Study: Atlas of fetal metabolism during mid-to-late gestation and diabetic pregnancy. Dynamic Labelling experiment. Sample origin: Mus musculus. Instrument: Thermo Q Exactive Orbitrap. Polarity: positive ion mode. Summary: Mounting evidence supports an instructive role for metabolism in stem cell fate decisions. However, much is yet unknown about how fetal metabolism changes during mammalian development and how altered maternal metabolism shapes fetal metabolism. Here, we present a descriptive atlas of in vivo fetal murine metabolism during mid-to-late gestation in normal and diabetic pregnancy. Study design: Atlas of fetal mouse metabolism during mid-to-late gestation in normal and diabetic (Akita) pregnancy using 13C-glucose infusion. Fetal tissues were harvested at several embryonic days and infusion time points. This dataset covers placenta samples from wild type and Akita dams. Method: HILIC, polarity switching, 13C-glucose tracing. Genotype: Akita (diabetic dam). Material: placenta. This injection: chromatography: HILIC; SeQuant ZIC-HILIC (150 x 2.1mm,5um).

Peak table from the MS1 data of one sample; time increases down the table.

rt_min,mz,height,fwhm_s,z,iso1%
5.52,308.7711,2.1e4,10,-,-
5.52,198.1232,1.6e4,23,-,-
5.52,270.1186,1.5e4,20,-,-
5.52,279.9738,1.5e4,13,-,-
5.52,198.0885,1.4e4,26,-,-
5.52,200.1210,1.4e4,13,-,-
5.52,146.1648,1.3e4,33,-,-
5.52,112.1174,1.3e4,26,-,-
5.52,142.0859,1.2e4,49,-,-
5.52,94.9272,1.2e4,20,-,-
5.52,168.0651,1.1e4,42,-,-
5.52,172.1521,1.0e4,49,-,-
5.52,237.1953,8.1e3,46,-,-
5.52,80.9542,7.8e3,33,-,-
5.52,184.1327,7.5e3,46,-,-
5.52,142.1223,7.0e3,30,-,-
5.57,203.1385,8.7e4,26,-,-
5.57,166.0529,6.4e4,13,-,-
5.57,250.8070,5.6e4,13,-,-
5.57,168.8617,5.5e4,26,-,-
5.57,240.1082,4.8e4,23,-,-
5.57,306.7731,3.5e4,23,-,-
5.57,278.0639,2.8e4,16,-,-
5.57,252.8045,2.6e4,13,-,-
5.57,242.0181,2.5e4,13,-,-
5.57,91.0545,2.3e4,52,-,-
5.57,121.0646,2.3e4,13,-,-
5.57,326.7363,2.2e4,19,-,-
5.57,234.8331,2.1e4,13,-,-
5.57,155.0811,1.3e4,13,-,-
5.57,117.0661,1.1e4,46,-,-
5.57,290.2676,7.9e3,49,-,-
5.57,127.0751,7.1e3,46,-,-
5.57,140.1067,6.0e3,30,-,-
5.57,117.0910,6.0e3,33,-,-
5.57,83.0859,4.8e3,33,-,-
5.63,242.7939,7.5e4,19,-,-
5.63,189.1229,6.1e4,19,-,-
5.63,244.7913,5.5e4,19,-,-
5.63,117.0684,3.6e4,13,-,-
5.63,112.1090,2.3e4,33,-,-
5.63,226.8201,2.1e4,19,-,-
5.63,170.8591,2.1e4,19,-,-
5.63,228.8173,2.0e4,19,-,-
5.63,316.7261,1.9e4,13,-,-
5.63,324.7391,1.9e4,13,-,-
5.63,246.7890,1.5e4,13,-,-
5.63,247.1280,1.3e4,23,-,-
5.63,152.8878,1.3e4,19,-,-
5.63,262.0677,1.2e4,46,-,-
5.63,152.0469,1.1e4,49,-,-
5.63,103.9301,1.1e4,33,-,-
5.63,302.7496,1.1e4,16,-,-
5.63,293.0622,7.5e3,16,-,-
5.63,327.0068,6.8e3,33,-,-
5.63,194.9451,6.6e3,36,-,-
5.63,339.3438,5.6e3,36,-,-
5.68,161.0915,4.3e4,13,-,-
5.68,134.0809,3.7e4,16,-,-
5.68,212.9554,3.7e4,13,-,-
5.68,144.0652,2.4e4,19,-,-
5.68,394.6489,2.1e4,16,-,-
5.68,283.2814,2.1e4,52,-,-
5.68,215.1384,1.9e4,23,-,-
5.68,113.1092,1.9e4,49,-,-
5.68,126.0911,1.7e4,29,-,-
5.68,116.0563,1.6e4,16,-,-
5.68,99.0555,1.5e4,49,-,-
5.68,112.8903,1.5e4,13,-,-
5.68,419.3136,1.3e4,49,-,-
5.68,227.0784,1.3e4,13,-,-
5.68,325.9795,1.1e4,13,-,-
5.68,97.0650,9.5e3,46,-,-
5.68,230.2470,8.6e3,42,-,-
5.68,247.0236,7.5e3,46,-,-
5.68,81.0174,6.8e3,49,-,-
5.73,188.8249,8.3e4,16,-,-
5.73,95.0858,7.4e4,81,-,-
5.73,98.9190,4.4e4,16,-,-
5.73,244.7858,3.4e4,13,-,-
5.73,224.1122,2.9e4,23,-,-
5.73,170.1171,1.9e4,46,-,-
5.73,323.9821,1.8e4,16,-,-
5.73,107.0705,1.5e4,52,-,-
5.73,245.1058,1.5e4,20,-,-
5.73,114.1189,1.2e4,52,-,-
5.73,258.1325,1.1e4,19,-,-
5.73,376.2577,8.1e3,42,-,-
5.73,168.0685,7.6e3,46,-,-
5.73,124.0392,6.7e3,39,-,-
5.73,202.1068,6.4e3,16,-,-
5.79,116.0761,6.5e4,16,-,-
5.79,247.0568,5.6e4,13,-,-
5.79,285.0125,4.1e4,13,-,-
5.79,322.9680,2.5e4,13,-,-
5.79,156.1015,1.2e4,26,-,-
5.79,89.0600,1.2e4,52,-,-
5.84,282.1185,7.7e4,16,-,-
5.84,132.1017,7.2e4,13,-,-
5.84,276.1430,5.3e4,16,-,-
